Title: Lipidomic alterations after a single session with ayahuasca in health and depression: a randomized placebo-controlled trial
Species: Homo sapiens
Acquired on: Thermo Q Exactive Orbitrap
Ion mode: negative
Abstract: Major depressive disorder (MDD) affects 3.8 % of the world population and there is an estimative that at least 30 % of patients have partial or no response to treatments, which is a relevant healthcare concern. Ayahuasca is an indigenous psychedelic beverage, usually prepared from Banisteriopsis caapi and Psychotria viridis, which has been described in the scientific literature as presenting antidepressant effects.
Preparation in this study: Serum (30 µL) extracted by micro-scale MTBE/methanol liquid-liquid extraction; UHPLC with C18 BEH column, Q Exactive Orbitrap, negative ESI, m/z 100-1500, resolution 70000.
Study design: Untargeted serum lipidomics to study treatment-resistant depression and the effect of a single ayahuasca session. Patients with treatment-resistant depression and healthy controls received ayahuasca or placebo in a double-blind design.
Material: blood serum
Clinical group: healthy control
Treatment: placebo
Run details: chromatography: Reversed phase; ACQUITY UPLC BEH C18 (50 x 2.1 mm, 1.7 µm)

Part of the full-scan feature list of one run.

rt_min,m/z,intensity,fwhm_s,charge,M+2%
4.96,147.9701,7.6e4,9,-,-
4.97,410.1625,9.9e4,15,-,-
4.97,225.1133,8.1e4,18,-,-
4.97,169.9359,7.8e4,14,-,-
4.97,369.3009,7.8e4,18,-,-
4.97,389.1818,7.8e4,8,-,-
4.97,327.2540,7.6e4,5,-,-
4.98,168.0302,1.1e5,130,-,-
4.98,112.0016,8.4e4,14,-,-
4.98,116.0798,8.3e4,31,-,-
5.01,413.2208,9.9e4,75,-,-
5.01,541.3228,9.5e4,4,-,-
5.02,141.0113,2.5e5,22,-,-
5.02,188.9718,9.7e4,36,-,-
5.02,285.2707,9.6e4,4,-,-
5.03,197.9631,2.0e5,55,-,-
5.03,257.1395,1.1e5,117,-,-
5.03,125.9000,1.0e5,12,-,-
5.03,127.0764,9.3e4,53,-,-
5.03,194.9399,8.6e4,24,-,-
5.03,412.9502,8.5e4,26,-,-
5.03,435.8609,7.7e4,6,-,-
5.05,149.0607,8.0e4,13,-,-
5.06,300.2626,8.1e4,42,-,-
5.07,396.1461,8.9e4,42,-,-
5.07,387.2028,8.5e4,10,-,-
5.07,225.1133,7.8e4,8,-,-
5.08,147.0137,8.2e4,28,-,-
5.12,178.0954,1.0e5,110,-,-
5.13,140.9723,1.4e5,21,-,-
5.13,216.9888,1.2e5,16,-,-
5.13,457.9982,1.1e5,59,-,-
5.13,159.1025,8.8e4,81,-,-
5.14,141.0113,2.9e5,26,-,-
5.14,552.3307,2.7e5,9,1,-
5.14,146.9602,1.8e5,27,-,-
5.14,206.9803,8.5e4,15,-,-
5.16,578.3461,3.6e5,8,1,-
5.16,141.0124,1.9e5,12,-,-
5.16,818.5863,1.1e5,34,-,-
5.16,285.2073,8.5e4,12,-,-
5.16,157.0355,7.9e4,8,-,-
5.16,255.1238,7.8e4,14,-,-
5.18,221.9993,1.2e5,152,-,-
5.18,597.2175,8.4e4,16,-,-
5.18,155.1077,8.0e4,55,-,-
5.18,411.1614,7.6e4,4,-,-
5.19,602.3464,3.2e5,9,1,-
5.20,295.2642,1.1e5,13,-,-
5.22,241.1807,9.4e4,101,-,-
5.22,222.9765,8.8e4,12,-,-
5.22,681.2976,7.8e4,4,-,-
5.22,306.0267,7.8e4,4,-,-
5.22,424.8562,7.6e4,33,-,-
5.23,365.2462,4.3e5,5,1,33
5.23,375.2751,2.0e5,4,-,-
5.23,249.1496,9.0e4,40,-,-
5.23,283.1915,8.4e4,12,-,-
5.24,141.0613,1.4e5,19,-,-
5.25,118.9182,2.3e5,133,-,-
5.25,624.2360,9.7e4,16,-,-
5.25,415.2335,9.3e4,15,-,-
5.25,391.3153,7.7e4,28,-,-
5.32,233.9785,8.5e4,23,-,-
5.33,146.9598,1.7e5,7,-,-
5.33,229.0446,8.3e4,11,-,-
5.34,417.3222,7.8e4,29,-,-
5.35,465.3417,1.5e5,18,-,-
5.35,412.8737,8.3e4,13,-,-
5.35,231.9434,8.2e4,21,-,-
5.36,146.9610,1.4e5,6,-,-
5.36,470.2605,1.3e5,49,-,-
5.36,298.1564,8.2e4,32,-,-
5.36,189.9796,8.1e4,8,-,-
5.38,463.0123,2.2e5,152,-,-
5.38,547.3115,9.3e4,7,-,-
5.38,217.1080,7.7e4,46,-,-
5.39,357.1919,9.2e4,16,-,-
5.40,237.9505,1.0e5,9,-,-
5.40,171.0663,9.7e4,15,-,-
5.40,131.0614,9.2e4,8,-,-
5.40,306.0262,8.5e4,6,-,-
5.41,141.0626,1.3e5,23,-,-
5.41,125.9000,1.0e5,31,-,-
5.41,431.2283,9.8e4,24,-,-
5.41,407.2651,9.8e4,63,-,-
5.41,301.0775,8.4e4,10,-,-
5.42,250.9814,4.4e5,267,-,-
5.42,337.2360,2.1e5,56,-,-
5.42,282.9711,1.8e5,9,-,-
5.42,216.9179,1.6e5,45,-,-
5.42,329.1606,1.0e5,35,-,-
5.42,246.9943,9.9e4,41,-,-
5.42,131.0713,9.9e4,10,-,-
5.42,227.1290,9.4e4,133,-,-
5.42,435.8610,8.9e4,12,-,-
5.42,543.2296,8.5e4,9,-,-
5.42,297.2799,8.5e4,40,-,-
5.44,491.2443,3.0e5,9,-,-
5.44,248.0799,1.3e5,45,-,-
5.44,510.3283,1.2e5,6,-,-
5.44,271.1189,9.6e4,41,-,-
5.44,279.0392,8.3e4,9,-,-
5.44,156.9809,8.1e4,8,-,-
5.44,522.2391,8.1e4,12,-,-
5.44,189.0073,7.6e4,17,-,-
5.45,280.9740,3.1e5,16,-,-
5.45,618.2982,3.1e5,9,1,-
5.45,159.9755,2.5e5,9,-,-
5.45,490.2499,2.3e5,8,-,-
5.45,392.2653,2.1e5,5,-,-
5.45,252.9787,2.0e5,26,-,-
5.45,389.0863,1.7e5,5,-,-
5.45,445.2568,1.6e5,6,-,-
5.45,389.5006,1.4e5,6,-,-
5.45,689.5568,1.4e5,7,-,-
5.45,259.1187,1.3e5,15,-,-
5.45,183.0046,9.9e4,17,-,-
5.45,225.1133,8.4e4,17,-,-
5.45,163.0400,8.0e4,14,-,-
5.45,423.3844,7.9e4,18,-,-
5.46,591.2798,2.7e5,5,1,42
5.46,513.3023,2.4e5,6,1,43
5.46,265.1477,1.6e5,15,-,-
5.46,185.0276,1.2e5,6,-,-
5.46,275.0262,1.1e5,20,-,-
5.46,316.9244,9.8e4,11,-,-
5.46,300.2626,9.2e4,17,-,-
5.46,129.0194,9.1e4,27,-,-
5.46,497.3145,8.4e4,5,-,-
5.46,209.0043,8.2e4,34,-,-
5.47,390.3140,4.5e5,4,-,-
5.47,471.2819,3.0e5,4,-,-
5.47,116.9209,2.2e5,7,-,-
5.47,492.2469,1.2e5,9,-,-
5.47,303.1450,1.1e5,14,-,-
5.47,199.0455,1.1e5,125,-,-
5.47,126.9871,1.0e5,7,-,-
5.47,521.2783,9.1e4,5,-,-
5.47,445.2427,8.9e4,18,-,-
5.47,255.1238,8.2e4,28,-,-
5.47,245.1030,7.8e4,9,-,-
5.49,141.0111,2.7e5,36,-,-
5.49,132.8678,2.3e5,170,-,-
5.49,217.0904,1.2e5,11,-,-
5.49,187.1339,1.2e5,15,-,-
5.49,369.3011,1.0e5,23,-,-
5.49,194.9059,8.8e4,9,-,-
5.49,333.1553,8.5e4,6,-,-
5.49,118.0411,8.5e4,36,-,-
5.50,387.2026,1.1e5,32,-,-
5.50,552.3303,1.0e5,16,-,-
5.50,227.0926,8.9e4,26,-,-
5.50,616.3254,8.9e4,46,-,-
5.51,146.9595,1.4e5,6,-,-
5.51,271.2281,1.1e5,45,-,-
5.51,345.1554,9.7e4,61,-,-
5.51,352.9485,8.5e4,9,-,-
5.51,357.1919,8.3e4,37,-,-
5.51,319.0339,8.2e4,6,-,-
5.52,140.9721,1.4e5,58,-,-
5.52,313.1652,1.0e5,132,-,-
5.52,274.9621,8.9e4,59,-,-
5.52,418.9129,8.6e4,38,-,-
5.52,327.2540,7.9e4,19,-,-
5.53,216.9888,1.4e5,6,-,-
5.53,222.9765,8.3e4,7,-,-
5.53,574.9648,7.6e4,6,-,-
5.53,206.9804,7.6e4,9,-,-
5.55,467.2861,2.6e5,83,-,-
5.55,401.2181,9.4e4,11,-,-
5.55,122.0329,7.8e4,6,-,-
5.57,217.0135,2.8e5,6,-,-
5.58,197.9631,2.2e5,76,-,-
5.58,327.1806,1.2e5,30,-,-
5.58,229.1078,9.4e4,19,-,-
5.59,267.2330,1.7e5,67,-,-
5.59,146.9708,1.6e5,116,-,-
5.59,343.1760,1.0e5,33,-,-
5.59,131.0614,8.2e4,10,-,-
5.61,217.0126,2.9e5,15,-,-
5.61,141.0225,2.6e5,32,-,-
5.61,231.0872,1.0e5,45,-,-
5.61,364.9282,8.1e4,15,-,-
5.61,211.9313,7.8e4,8,-,-
5.62,660.3494,2.1e5,6,-,-
5.62,564.3306,1.0e5,6,-,-
5.63,424.8563,8.7e4,60,-,-
5.64,372.8655,8.6e4,26,-,-
5.66,171.0663,1.2e5,18,-,-
5.66,219.9991,8.8e4,47,-,-
5.66,116.0798,8.4e4,17,-,-
5.66,129.0194,8.1e4,24,-,-
5.66,417.3224,7.9e4,27,-,-
5.67,257.2395,1.1e5,42,-,-
5.67,547.3114,9.5e4,7,-,-
5.67,225.1134,9.4e4,13,-,-
5.68,146.9598,1.6e5,23,-,-
5.68,469.8852,1.6e5,98,-,-
5.68,161.0455,1.0e5,39,-,-
5.68,122.0329,8.5e4,20,-,-
5.68,149.0607,7.7e4,14,-,-
5.69,190.8945,1.8e5,89,-,-
5.70,431.2284,9.5e4,54,-,-
5.70,597.2175,8.7e4,24,-,-
5.70,297.2799,7.8e4,13,-,-
5.72,217.0177,1.3e5,9,-,-
5.72,230.0280,9.7e4,23,-,-
5.72,290.9057,8.1e4,26,-,-
5.73,408.8695,1.2e5,13,-,-
5.73,243.1601,1.0e5,18,-,-
5.74,415.3065,1.3e5,9,-,-
5.74,171.0200,1.0e5,77,-,-
5.74,294.1792,8.8e4,10,-,-
5.74,316.9252,8.4e4,10,-,-
5.74,619.3007,7.9e4,12,-,-
5.75,689.5577,3.1e5,6,-,-
5.76,523.2563,1.1e5,4,-,-
5.76,391.3157,1.0e5,12,-,-
5.76,245.1031,8.2e4,23,-,-
5.76,157.0355,7.6e4,7,-,-
5.78,142.9097,1.0e5,135,-,-
5.78,465.3346,1.0e5,8,-,-
5.78,447.2713,9.8e4,4,-,-
5.78,173.0455,8.1e4,27,-,-
5.78,513.3028,7.7e4,13,-,-
5.78,132.9235,7.6e4,39,-,-
5.79,381.3374,1.2e5,64,-,-
5.79,332.8836,9.3e4,6,-,-
5.79,113.0608,8.5e4,105,-,-
5.79,425.2757,7.8e4,5,-,-
5.80,421.2994,1.3e5,7,-,-
5.81,131.0713,8.3e4,58,-,-
5.81,227.0924,7.7e4,5,-,-
5.83,217.0139,3.2e5,16,-,-
5.83,492.2467,1.0e5,18,-,-
5.83,183.0047,9.1e4,26,-,-
5.83,444.8636,8.1e4,9,-,-
5.84,188.8976,2.4e5,116,-,-
5.84,415.2333,1.0e5,3,-,-
5.84,218.9632,9.3e4,46,-,-
5.84,189.9796,8.3e4,18,-,-
5.84,257.1031,8.2e4,58,-,-
5.85,140.9733,1.2e5,4,-,-
5.86,146.9737,7.8e4,14,-,-
5.86,569.2223,7.8e4,15,-,-
5.86,406.9362,7.6e4,18,-,-
5.87,423.3842,1.1e5,22,-,-
5.87,378.9849,1.1e5,81,-,-
5.87,229.1442,8.4e4,85,-,-
5.87,410.1625,8.2e4,25,-,-
5.89,344.9989,1.8e5,22,-,-
5.89,178.9631,1.1e5,61,-,-
5.89,283.1916,1.0e5,40,-,-
5.89,300.0808,1.0e5,45,-,-
5.89,318.0367,8.2e4,26,-,-
5.89,371.1704,7.9e4,17,-,-
5.90,216.9175,1.5e5,25,-,-
5.90,187.1340,8.7e4,49,-,-
5.90,401.2181,8.5e4,15,-,-
5.90,347.8782,7.7e4,39,-,-
5.91,451.8752,8.7e4,23,-,-
5.91,234.9285,7.6e4,6,-,-
5.92,141.0629,8.8e4,5,-,-
5.92,249.1496,8.4e4,24,-,-
5.92,508.8127,7.8e4,10,-,-
5.95,141.0116,2.4e5,15,-,-
5.95,146.9598,1.7e5,23,-,-
5.96,169.0169,8.8e4,13,-,-
5.96,146.9182,8.6e4,123,-,-
5.96,122.0248,8.1e4,20,-,-
5.97,285.2072,9.5e4,64,-,-
5.97,167.0713,8.6e4,18,-,-
5.97,225.1133,8.1e4,17,-,-
5.98,216.9944,3.5e5,99,-,-
5.98,217.0900,1.4e5,26,-,-
5.98,442.8664,1.3e5,44,-,-
6.01,415.3063,2.0e5,10,-,-
6.01,127.0764,8.0e4,31,-,-
6.02,141.0113,2.5e5,19,-,-
6.02,246.9941,9.4e4,32,-,-
6.02,213.0156,8.7e4,18,-,-
6.05,309.2799,3.5e5,7,1,-
6.05,415.2334,7.8e4,29,-,-
6.06,216.9919,3.5e5,164,-,-
6.08,188.9718,9.2e4,63,-,-
6.09,597.2169,1.3e5,16,-,-
6.09,401.2181,9.8e4,55,-,-
6.09,209.0043,8.6e4,5,-,-
6.11,255.9606,1.1e5,23,-,-
6.11,163.0400,1.0e5,44,-,-
6.11,243.1601,8.5e4,21,-,-
6.12,217.0137,2.9e5,5,-,-
6.12,141.0244,1.1e5,12,-,-
6.12,689.5577,1.0e5,7,-,-
6.12,524.9829,9.0e4,6,-,-
6.12,522.2386,8.9e4,26,-,-
6.13,173.0455,1.0e5,9,-,-
6.13,219.9991,1.0e5,25,-,-
6.13,331.1762,7.9e4,26,-,-
6.14,480.3094,2.7e5,8,1,-
6.14,259.1552,1.1e5,49,-,-
6.14,625.2367,9.6e4,7,-,-
6.14,157.0505,9.5e4,39,-,-
6.14,391.3055,8.6e4,23,-,-
6.15,433.9552,1.2e5,121,-,-
6.15,225.1495,8.8e4,9,-,-
6.17,216.9195,1.6e5,15,-,-
6.17,451.8751,9.9e4,7,-,-
6.18,604.3618,1.7e5,11,1,-
6.19,465.2797,1.3e5,38,-,-
6.19,178.0954,9.7e4,46,-,-
6.19,189.9795,7.7e4,17,-,-
6.20,361.0119,1.4e5,22,-,-
6.20,251.1481,8.5e4,7,-,-
6.20,116.0798,8.2e4,25,-,-
6.20,213.0772,7.7e4,5,-,-
6.22,175.0975,1.1e5,17,-,-
6.22,547.3113,8.6e4,12,-,-
6.22,290.9059,8.5e4,24,-,-
6.22,140.9862,8.1e4,13,-,-
6.23,217.0128,3.1e5,9,-,-
6.23,243.9530,1.4e5,66,-,-
6.23,412.8737,9.6e4,45,-,-
6.23,286.9508,9.0e4,16,-,-
6.23,213.1135,8.4e4,36,-,-
6.24,146.9604,1.4e5,17,-,-
6.24,356.9770,9.3e4,42,-,-
6.24,227.0924,8.1e4,9,-,-
6.25,118.0411,1.0e5,39,-,-
6.25,619.3005,8.6e4,12,-,-
6.26,230.0280,1.1e5,25,-,-
6.26,257.1396,9.5e4,12,-,-
6.28,141.0226,2.5e5,33,-,-
6.28,234.9285,8.2e4,34,-,-
6.28,211.9314,7.9e4,26,-,-
6.29,146.9720,1.9e5,119,-,-
6.29,217.1081,1.0e5,79,-,-
6.29,474.8536,8.3e4,57,-,-
6.30,125.9000,1.1e5,50,-,-
6.30,274.9620,9.8e4,5,-,-
6.30,229.0444,7.7e4,7,-,-
6.31,225.1132,8.0e4,22,-,-
6.32,259.1187,8.1e4,19,-,-
6.32,173.0455,7.9e4,15,-,-
6.34,141.0612,1.3e5,45,-,-
6.34,336.8938,1.0e5,126,-,-
6.34,147.0133,7.7e4,95,-,-
6.35,403.3065,2.7e5,7,1,-
6.35,175.0975,8.4e4,19,-,-
6.35,303.1450,8.1e4,8,-,-
6.35,336.9519,8.0e4,30,-,-
6.36,391.3059,9.0e4,4,-,-
6.37,146.9600,1.6e5,27,-,-
6.39,385.9705,1.2e5,106,-,-
6.39,171.0200,1.1e5,44,-,-
6.39,378.9849,9.7e4,49,-,-
6.39,418.9130,8.2e4,12,-,-
6.39,149.0607,7.6e4,21,-,-
6.40,178.0955,9.8e4,17,-,-
6.40,569.2222,8.8e4,28,-,-
6.40,216.9848,8.1e4,12,-,-
6.40,543.2296,8.0e4,10,-,-
6.40,231.9433,7.7e4,21,-,-
6.41,236.9531,1.4e5,14,-,-
6.41,167.0713,7.8e4,13,-,-
6.42,417.3224,9.3e4,28,-,-
6.42,372.8654,9.0e4,107,-,-
6.43,304.9641,9.9e4,17,-,-
6.43,839.5634,9.1e4,17,-,-
6.43,490.8732,8.5e4,19,-,-
6.43,300.2627,7.8e4,24,-,-
6.43,315.1811,7.7e4,7,-,-
6.45,391.3158,1.1e5,38,-,-
6.45,371.1705,9.8e4,12,-,-
6.45,408.8696,9.7e4,67,-,-
6.45,237.9505,9.4e4,67,-,-
6.45,465.3350,8.8e4,4,-,-
6.46,246.9943,8.2e4,7,-,-
6.46,625.2375,7.6e4,9,-,-
6.47,216.9889,1.4e5,9,-,-
6.48,465.2797,1.3e5,16,-,-
6.48,369.3008,1.1e5,18,-,-
6.48,194.9280,1.1e5,142,-,-
6.48,318.0365,8.4e4,30,-,-
6.48,356.9769,7.7e4,20,-,-
6.49,140.9733,1.1e5,9,-,-
6.49,280.2363,9.2e4,41,-,-
6.51,213.0157,7.8e4,7,-,-
6.52,163.0400,9.9e4,20,-,-
6.52,357.1919,8.4e4,5,-,-
6.52,111.0200,7.6e4,13,-,-
6.53,619.2999,9.4e4,8,-,-
6.53,387.2025,8.6e4,32,-,-
6.54,689.5580,1.1e5,16,-,-
6.54,355.0106,1.0e5,36,-,-
6.54,591.2793,8.3e4,22,-,-
6.56,161.0455,9.1e4,68,-,-
6.56,345.1554,8.9e4,39,-,-
6.56,125.9001,8.8e4,4,-,-
